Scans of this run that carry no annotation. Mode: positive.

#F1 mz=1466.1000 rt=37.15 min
706.6743 42
707.6848 20
732.5800 537
733.5853 999
734.5660 547
746.6516 79
747.5955 127
748.7090 79
759.6250 32
760.6352 52
915.6893 24
916.6913 51
917.7944 36
1407.1434 60

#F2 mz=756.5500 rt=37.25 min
184.0113 999
572.4881 35
573.4901 48
695.5348 23
696.5055 217
697.4973 322

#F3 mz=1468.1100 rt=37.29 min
703.6232 183
704.7133 209
706.6337 37
707.5759 33
708.7014 35
732.6145 214
733.6597 706
734.6520 999
735.6469 685
736.6394 229
747.7521 103
748.6549 113
749.7485 85
750.6685 34
762.7034 49
764.6439 247
765.6406 292
917.7285 43
918.7107 51
947.7062 228
948.7036 295
1409.2440 74

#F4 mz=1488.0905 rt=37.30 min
706.5637 714
707.6317 55
720.6499 110
732.5782 921
746.6190 142
754.6892 64
755.7650 103
756.6082 999
758.6627 30
770.6231 102
781.6401 49
782.6304 867
783.6329 46
784.6856 35
785.6411 30
796.7278 82
915.8394 31
939.7346 44
965.7371 55
967.7654 55
968.7747 41
1429.2043 114

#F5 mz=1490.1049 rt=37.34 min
707.5993 24
732.6080 910
733.6310 40
746.6140 144
757.9756 60
758.6407 999
772.6534 150
783.7152 28
915.6837 60
941.7046 64
1431.1332 67

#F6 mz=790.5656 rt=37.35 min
184.0585 278
524.3927 20
605.6102 999
606.3019 39
649.5959 147

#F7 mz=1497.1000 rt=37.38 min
706.5616 60
707.6890 44
732.5981 926
733.6077 787
734.3062 26
746.6322 141
747.7045 100
764.6029 999
765.6126 925
766.2797 34
778.6451 122
779.7178 141
790.6283 66
791.6918 106
794.7278 25
915.6252 53
916.7996 44
947.7769 27
948.8138 36
977.7057 37
1438.2050 104

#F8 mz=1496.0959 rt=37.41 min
706.6528 42
732.5803 796
746.6324 116
764.6003 999
778.5883 132
790.6018 62
915.6715 58
947.7395 36
1437.0854 66

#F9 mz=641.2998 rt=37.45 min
249.2454 31
267.2262 634
340.0073 200
528.2259 20
584.3412 155
585.3337 81
622.6613 23
624.2089 999

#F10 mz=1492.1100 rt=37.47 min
732.6050 656
733.5967 999
734.5946 481
735.4812 23
746.6195 89
747.6810 113
748.7189 70
758.6099 613
759.6022 990
760.5973 858
761.7938 20
772.6439 75
773.6516 149
774.5570 106
884.6797 22
915.7728 42
916.7233 54
917.7588 28
942.7107 54
943.7798 53
1433.1952 138

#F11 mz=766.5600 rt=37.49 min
184.0309 999
185.0234 161
186.0296 51
525.3489 43
526.4138 28
623.5541 24
624.6171 39
625.5605 351
707.5087 29
749.6208 22

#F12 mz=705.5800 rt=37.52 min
184.0730 999
185.0767 243
186.0771 126

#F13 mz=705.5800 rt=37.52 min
184.0564 999
185.0459 302
186.0536 115
687.6517 224

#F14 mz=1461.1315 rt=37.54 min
685.6823 26
703.6196 564
717.6880 37
728.6217 25
729.6038 61
732.6753 52
754.6364 23
758.6046 808
772.7276 87
886.7874 20
915.7350 57
941.6793 999
942.6367 24

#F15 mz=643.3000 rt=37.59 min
267.2299 432
268.2224 132
269.2408 152
339.9753 37
341.0657 37
341.9499 117
624.7717 22
626.2145 999

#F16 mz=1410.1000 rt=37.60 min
678.5072 361
685.6561 43
692.5651 24
703.6100 566
704.6283 557
705.9825 36
706.6047 738
707.5728 674
718.7460 33
720.6331 64
721.6414 56
732.6525 232
733.6311 26
746.6674 46
831.5720 26
887.7178 25
889.6725 823
890.6580 999
915.7225 26
1351.2390 81

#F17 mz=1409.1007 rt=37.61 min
685.7283 22
703.6262 613
704.6938 29
705.7468 31
706.5856 781
717.6311 23
720.5715 66
732.7667 25
809.7803 23
889.6355 999
890.6808 25
1350.1864 22

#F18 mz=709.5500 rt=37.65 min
184.0729 999
185.0766 333
186.0773 285
187.0814 35

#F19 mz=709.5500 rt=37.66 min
184.0101 999
185.0100 459
186.0120 377
187.0207 51
625.3974 47

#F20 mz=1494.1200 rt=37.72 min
732.5625 301
733.6136 764
734.6050 831
735.6062 611
736.6061 190
747.6379 77
748.6301 140
749.7133 94
758.6273 175
759.6154 644
760.6310 999
761.6458 864
762.6950 349
773.5857 96
774.6639 158
775.6922 104
776.7872 66
790.7589 73
791.6116 68
943.6689 65
974.7241 50
1435.1256 137

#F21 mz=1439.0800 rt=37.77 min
706.5872 914
707.5979 842
720.6173 110
721.6421 145
732.6312 944
733.6266 999
734.7142 27
746.6196 138
747.6843 137
889.7797 44
890.7563 59
915.7516 40
916.7511 60
1380.1880 93

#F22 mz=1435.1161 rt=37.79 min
685.6873 30
703.6179 590
717.6956 31
732.5957 797
746.6161 101
915.6831 999

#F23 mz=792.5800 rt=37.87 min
184.0336 999
184.9744 106
186.0178 24
525.3901 32
605.5897 25
606.6049 33
607.6045 194
623.6416 23
651.5997 66
733.6393 23

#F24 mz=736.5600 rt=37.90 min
184.0731 999
185.0768 382
186.0775 408
187.0810 99

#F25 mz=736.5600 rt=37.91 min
184.0242 999
185.0120 444
186.0047 489
187.0089 137
188.0337 25
595.4806 28
677.4525 26

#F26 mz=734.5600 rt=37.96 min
184.0172 999
185.0259 303
186.0302 125

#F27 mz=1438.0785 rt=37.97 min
706.5721 880
720.5649 118
732.5720 999
733.6438 27
746.5771 133
889.6396 42
915.6376 53
916.7021 22
917.6517 20
1379.0205 59

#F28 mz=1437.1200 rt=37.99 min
678.6238 182
679.6375 156
703.6825 348
704.6360 919
705.6804 411
706.5836 31
718.6895 64
719.6564 29
732.5968 530
733.5841 897
734.5645 512
747.6372 103
748.7068 80
758.5939 109
759.6315 207
836.7008 33
837.6595 29
887.8257 39
915.6565 500
916.7435 999
917.6862 818
1378.1117 75

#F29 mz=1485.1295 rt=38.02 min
685.6238 22
702.6492 28
703.6237 550
717.6348 35
732.5981 52
733.5649 41
752.5946 40
753.6731 51
782.6248 953
783.6208 38
796.7245 106
965.6960 999
966.4316 36
1426.2325 23

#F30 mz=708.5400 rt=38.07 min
184.0729 999
185.0767 265
186.0772 116

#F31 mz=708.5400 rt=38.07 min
184.0404 999
185.0351 324
186.0405 138

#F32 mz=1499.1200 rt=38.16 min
716.6939 30
717.6108 46
732.6011 503
733.6024 451
734.7388 27
741.6743 23
746.6019 108
747.6355 87
765.6111 45
766.6323 884
767.6356 999
780.7877 63
781.6593 107
782.6535 35
783.6585 43
792.7692 47
793.6140 41
915.7373 53
916.6495 72
949.6200 21
950.6842 29
1440.2061 108

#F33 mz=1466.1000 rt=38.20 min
706.6592 22
707.6421 43
708.6331 35
732.5940 599
733.6028 999
734.6019 627
746.6189 69
747.6899 130
748.6971 101
758.6112 30
759.6807 50
760.6019 41
915.8157 24
916.7119 59
917.6648 48
1407.0208 67

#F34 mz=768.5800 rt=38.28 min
184.0083 999
184.9945 246
186.0137 75
627.5670 129

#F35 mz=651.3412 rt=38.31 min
183.9923 27
277.2238 60
283.1487 39
295.2188 512
321.9619 763
339.3464 40
340.2313 42
341.2610 41
595.4234 81
632.5557 28
634.2570 999

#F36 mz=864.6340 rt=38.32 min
98.9944 45
140.0877 42
184.0731 999
223.7982 48
227.8152 37
256.2656 69
266.2843 82
284.2945 203
285.2774 43
296.3289 42
302.3059 77
324.9546 41
376.1954 45
393.7896 38
395.0197 44
522.5239 857
540.5320 51
634.1624 45
686.9884 50
737.6577 56

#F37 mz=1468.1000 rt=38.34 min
707.6917 51
708.6348 57
709.6301 46
732.5875 462
733.6769 713
734.6173 999
735.6097 797
736.6353 698
737.7660 31
746.6641 76
747.7022 102
748.7295 145
749.6425 86
750.6967 108
758.6318 48
760.6193 64
761.6358 50
762.6138 50
915.7262 35
917.8137 29
918.7401 57
1409.1554 77

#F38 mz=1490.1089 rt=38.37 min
732.5944 892
733.5441 32
746.6944 103
758.6046 999
772.6349 149
784.7151 27
915.7231 56
941.7675 56
1431.0647 59

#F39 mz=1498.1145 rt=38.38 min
716.5957 28
732.5941 570
733.6510 34
746.6898 107
765.5871 31
766.6185 999
767.3722 28
780.6481 105
792.7139 39
915.7911 57
949.7771 27
1439.1639 42

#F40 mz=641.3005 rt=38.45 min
267.2563 850
340.0186 265
623.2391 59
624.2796 999

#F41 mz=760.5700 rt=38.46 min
184.0087 999
185.0096 289
186.0183 116

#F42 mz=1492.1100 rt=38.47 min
732.6133 551
733.6049 914
734.6720 453
746.7961 70
747.7518 114
748.7041 91
758.6542 561
759.6206 999
760.6236 702
772.6849 77
773.6487 106
774.6201 114
916.7721 35
917.7289 45
942.6912 44
943.8524 29
1432.3108 22
1433.2594 141

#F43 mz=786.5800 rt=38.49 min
164.0083 21
184.0731 999
185.0767 216
186.0775 139
645.4846 72

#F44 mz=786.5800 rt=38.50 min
184.0211 999
185.0033 233
185.9982 133
187.0105 21
645.5255 222
727.5140 48
743.4927 255

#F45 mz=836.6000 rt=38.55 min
184.0256 999
185.0009 208
186.0215 30
651.5832 120

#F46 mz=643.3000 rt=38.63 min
249.2233 31
267.2379 398
268.2604 162
269.2562 142
340.1237 53
340.9742 43
342.0184 117
624.5626 33
626.2199 999

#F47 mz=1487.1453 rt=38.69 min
703.6527 35
704.6454 44
705.6190 580
719.6821 30
729.5471 24
754.6490 26
755.6340 28
758.6498 33
766.5930 23
767.7288 23
782.5965 999
783.6071 60
784.6232 78
796.7013 96
885.7192 23
941.6935 20
965.6807 805
966.7521 43
967.7622 87
1428.2198 30

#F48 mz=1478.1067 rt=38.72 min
720.6116 842
732.6073 146
734.7272 120
746.6642 166
758.6440 999
760.7399 38
772.7205 136
903.7103 60
941.6945 60
1419.1855 62

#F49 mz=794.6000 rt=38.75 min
184.0140 999
184.9782 200
185.9904 56
625.5132 22
651.5878 95
652.5807 63
653.5901 316

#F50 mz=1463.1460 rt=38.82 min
704.7562 23
705.6608 556
719.6450 37
758.6366 999
759.8235 21
772.6526 87
861.7970 22
888.8500 21
941.7097 923
942.8564 21

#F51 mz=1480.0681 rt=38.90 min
720.6885 685
721.6037 999
722.5928 420
732.7073 79
733.6010 125
734.6477 248
735.7636 140
736.6415 85
746.5865 90
747.5960 278
748.6539 96
758.5753 647
759.6307 995
760.6812 619
761.6010 67
772.7411 95
773.7321 145
774.6388 52
941.8619 58
942.6924 70
1420.1670 45
1421.1987 172

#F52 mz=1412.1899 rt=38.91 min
705.6604 502
706.6578 999
707.6201 603
719.7781 20
720.6530 60
721.7046 36
888.7665 142
889.7264 544
890.7172 436

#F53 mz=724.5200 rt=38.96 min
267.2443 23
359.2754 169
360.2832 324
361.2792 240
364.2889 728
365.2753 999
366.2810 539
583.5566 53
648.5472 32
668.4302 150
706.5620 359

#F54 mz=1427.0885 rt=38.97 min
687.6507 30
705.6018 295
706.6324 592
707.6473 358
720.6365 734
721.5994 999
722.6642 462
734.6641 90
735.5969 43
736.5568 27
824.7896 23
889.9496 25
903.6588 180
904.6743 679
905.6519 538
1335.0525 22
1368.4115 41

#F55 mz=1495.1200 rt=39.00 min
705.7067 422
732.6906 139
733.5963 197
734.6677 248
735.6091 135
736.6661 679
737.6288 309
758.6096 280
759.6316 493
760.6328 162
761.6783 282
762.6576 428
763.7947 142
775.7076 66
790.6121 999
792.6923 128
804.8180 61
920.9348 62
973.1622 65
973.8234 642
975.8949 55
1436.2289 80

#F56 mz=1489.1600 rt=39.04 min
705.6256 520
706.6254 61
707.7189 20
719.6615 37
782.6406 51
783.6409 67
784.6134 999
798.6644 95
908.6456 26
965.7374 21
966.8536 76
967.6998 867
1430.0715 23

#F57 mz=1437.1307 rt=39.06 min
705.6542 708
719.6714 38
732.6027 999
733.5883 33
746.6202 70
835.7837 22
888.7449 24
915.6541 977
916.2632 31
1378.3022 24

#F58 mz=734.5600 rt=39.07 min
184.0318 999
185.0343 301
186.0189 119
350.2390 20

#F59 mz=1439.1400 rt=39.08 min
705.6370 328
706.6329 728
707.6431 448
720.6721 43
721.7029 35
732.6334 664
733.6029 999
734.6044 559
746.7213 80
747.6378 110
748.7356 65
889.7000 31
915.6791 343
916.6688 843
917.6632 650
1380.3145 35

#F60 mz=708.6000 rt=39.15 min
124.9995 21
184.0730 999
185.0766 357
186.0773 241
187.0809 30

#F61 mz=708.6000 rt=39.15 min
184.0363 999
185.0273 453
186.0277 345
186.9893 46
690.6248 92

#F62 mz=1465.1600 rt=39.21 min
705.6177 291
706.6086 579
707.6193 418
719.7515 21
721.7771 23
732.6057 165
733.6138 151
746.6677 28
747.7526 30
758.6013 434
759.6271 999
760.6366 555
761.2769 21
772.6915 39
773.7031 71
774.6779 42
941.6871 270
942.7740 765
943.7358 517
1406.2677 57

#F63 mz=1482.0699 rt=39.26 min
691.6011 480
692.7564 165
704.7933 192
714.6190 153
716.8145 410
722.6768 571
724.0293 213
734.6017 740
735.6606 156
736.7213 286
740.8320 163
747.8337 303
758.7558 309
759.7079 193
760.7070 419
761.6828 304
762.7058 377
763.7682 284
778.1097 418
792.8101 288
1227.9789 999
1448.2915 265

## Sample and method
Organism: Homo sapiens
Acquired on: LTQ Orbitrap Velos
Preparation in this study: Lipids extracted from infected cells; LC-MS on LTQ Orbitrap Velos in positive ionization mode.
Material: cells
Treatment: icSARS-CoV delta ORF6 mutant infection
Strain: 2B4
Time: 48 h post-infection
Dose: MOI 5
Method: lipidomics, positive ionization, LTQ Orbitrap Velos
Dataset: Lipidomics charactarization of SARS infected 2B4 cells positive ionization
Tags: proteomics
